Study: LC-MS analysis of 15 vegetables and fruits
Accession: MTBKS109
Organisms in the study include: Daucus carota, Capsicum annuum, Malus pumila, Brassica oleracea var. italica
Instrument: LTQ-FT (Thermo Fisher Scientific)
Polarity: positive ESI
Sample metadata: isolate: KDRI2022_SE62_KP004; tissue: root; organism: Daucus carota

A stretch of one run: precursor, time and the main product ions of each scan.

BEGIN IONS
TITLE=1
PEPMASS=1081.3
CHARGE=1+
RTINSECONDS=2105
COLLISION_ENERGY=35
449.5 6
475.0 4
581.1 9
609.2 4
625.1 33
743.1 64
769.3 15
771.3 18
775.2 11
787.2 14
865.4 4
904.9 11
919.1 100
924.6 5
END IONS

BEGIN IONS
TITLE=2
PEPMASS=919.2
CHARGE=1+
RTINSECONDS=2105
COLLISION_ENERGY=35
287.0 100
288.0 11
END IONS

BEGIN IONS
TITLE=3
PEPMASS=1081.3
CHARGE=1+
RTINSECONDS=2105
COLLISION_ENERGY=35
339.1 8
395.1 3
431.1 20
449.2 18
463.2 6
499.1 7
544.9 4
562.2 4
625.1 29
626.1 23
644.2 4
743.1 42
744.1 20
771.7 9
785.5 7
787.2 23
788.1 18
905.1 16
919.3 100
920.3 75
948.9 6
END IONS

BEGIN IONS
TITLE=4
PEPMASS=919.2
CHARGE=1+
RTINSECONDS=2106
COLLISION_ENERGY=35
287.0 100
288.1 56
289.0 11
END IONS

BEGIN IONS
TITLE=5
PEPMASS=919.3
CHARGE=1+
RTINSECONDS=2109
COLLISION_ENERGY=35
287.0 100
288.0 14
END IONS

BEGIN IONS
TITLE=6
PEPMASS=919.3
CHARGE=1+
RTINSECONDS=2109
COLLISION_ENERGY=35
287.0 100
288.0 51
289.0 13
END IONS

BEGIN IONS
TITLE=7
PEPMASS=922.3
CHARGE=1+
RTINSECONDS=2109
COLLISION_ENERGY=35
287.1 100
288.0 76
289.0 38
290.1 6
END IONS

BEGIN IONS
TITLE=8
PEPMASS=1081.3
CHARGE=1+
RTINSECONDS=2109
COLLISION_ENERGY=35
406.3 6
463.0 7
520.9 5
625.0 23
743.3 12
787.0 38
846.8 4
904.8 6
919.0 100
1063.4 8
END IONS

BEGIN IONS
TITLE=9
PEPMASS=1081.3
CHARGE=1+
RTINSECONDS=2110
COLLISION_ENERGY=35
340.0 15
367.1 17
379.3 6
449.2 29
464.2 13
581.2 16
582.3 15
608.0 7
625.1 83
626.0 13
742.5 5
743.7 58
744.4 5
785.5 6
787.3 57
788.2 8
905.3 11
906.4 21
919.1 100
920.2 60
1046.8 8
1064.5 16
END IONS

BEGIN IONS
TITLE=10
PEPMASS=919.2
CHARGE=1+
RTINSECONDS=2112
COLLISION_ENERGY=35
287.0 100
288.0 15
END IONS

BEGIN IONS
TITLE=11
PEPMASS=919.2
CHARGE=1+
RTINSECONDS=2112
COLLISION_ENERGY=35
287.1 100
288.1 53
289.1 11
END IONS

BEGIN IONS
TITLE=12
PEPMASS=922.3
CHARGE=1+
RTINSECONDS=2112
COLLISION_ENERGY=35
287.1 100
288.1 66
289.0 40
290.1 4
END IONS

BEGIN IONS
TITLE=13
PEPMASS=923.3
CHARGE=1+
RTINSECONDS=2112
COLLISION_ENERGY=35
287.0 100
288.1 90
289.1 56
290.1 24
291.1 5
END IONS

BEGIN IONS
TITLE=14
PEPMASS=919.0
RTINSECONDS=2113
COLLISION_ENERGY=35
287.0 100
END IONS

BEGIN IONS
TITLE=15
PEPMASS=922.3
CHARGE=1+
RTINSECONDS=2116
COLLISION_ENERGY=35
287.0 100
288.1 68
289.1 35
290.1 5
END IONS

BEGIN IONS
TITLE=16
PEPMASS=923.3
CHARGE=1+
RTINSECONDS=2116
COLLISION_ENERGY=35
287.0 97
288.1 100
289.1 65
290.1 22
END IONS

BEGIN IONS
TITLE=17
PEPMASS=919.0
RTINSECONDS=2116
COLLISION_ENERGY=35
287.0 100
END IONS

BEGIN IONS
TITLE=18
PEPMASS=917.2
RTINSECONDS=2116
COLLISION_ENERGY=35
269.2 30
461.1 100
479.0 86
623.0 64
785.2 32
END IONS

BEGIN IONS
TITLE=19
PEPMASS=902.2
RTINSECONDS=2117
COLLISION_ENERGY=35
611.3 100
END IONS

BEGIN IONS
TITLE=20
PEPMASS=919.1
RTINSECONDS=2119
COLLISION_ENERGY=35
287.0 100
END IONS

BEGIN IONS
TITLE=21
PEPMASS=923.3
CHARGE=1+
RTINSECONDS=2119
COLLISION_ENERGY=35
287.0 93
288.1 100
289.0 58
290.1 24
291.0 4
END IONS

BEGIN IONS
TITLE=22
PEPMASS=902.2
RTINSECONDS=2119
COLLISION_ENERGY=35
298.9 33
446.1 19
485.4 100
END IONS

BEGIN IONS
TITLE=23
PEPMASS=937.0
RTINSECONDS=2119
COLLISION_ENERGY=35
287.1 35
288.0 10
303.0 14
304.0 21
407.3 16
431.0 5
449.3 14
463.3 4
481.2 100
624.2 29
641.1 8
644.1 7
904.1 37
918.0 13
END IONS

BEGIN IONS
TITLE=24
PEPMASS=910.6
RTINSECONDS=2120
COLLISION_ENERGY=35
909.8 100
END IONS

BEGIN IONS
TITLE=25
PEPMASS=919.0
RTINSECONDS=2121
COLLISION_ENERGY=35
287.0 100
END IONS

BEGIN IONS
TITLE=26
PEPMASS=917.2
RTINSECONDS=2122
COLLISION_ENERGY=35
623.2 100
END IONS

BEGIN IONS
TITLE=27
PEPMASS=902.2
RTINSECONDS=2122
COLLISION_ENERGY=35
733.0 100
END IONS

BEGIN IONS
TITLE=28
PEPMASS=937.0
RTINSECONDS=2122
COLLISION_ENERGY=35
287.1 52
290.0 4
303.1 9
304.1 8
313.1 3
407.5 5
449.1 7
481.1 100
580.8 6
609.8 3
620.4 5
623.2 3
643.0 14
743.4 11
785.1 7
785.8 6
799.2 6
804.3 11
809.2 7
837.7 4
900.3 5
904.1 31
END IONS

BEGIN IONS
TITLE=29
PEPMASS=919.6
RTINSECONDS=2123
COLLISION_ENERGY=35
287.0 100
END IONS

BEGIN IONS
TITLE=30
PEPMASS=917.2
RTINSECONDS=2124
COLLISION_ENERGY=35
889.1 100
END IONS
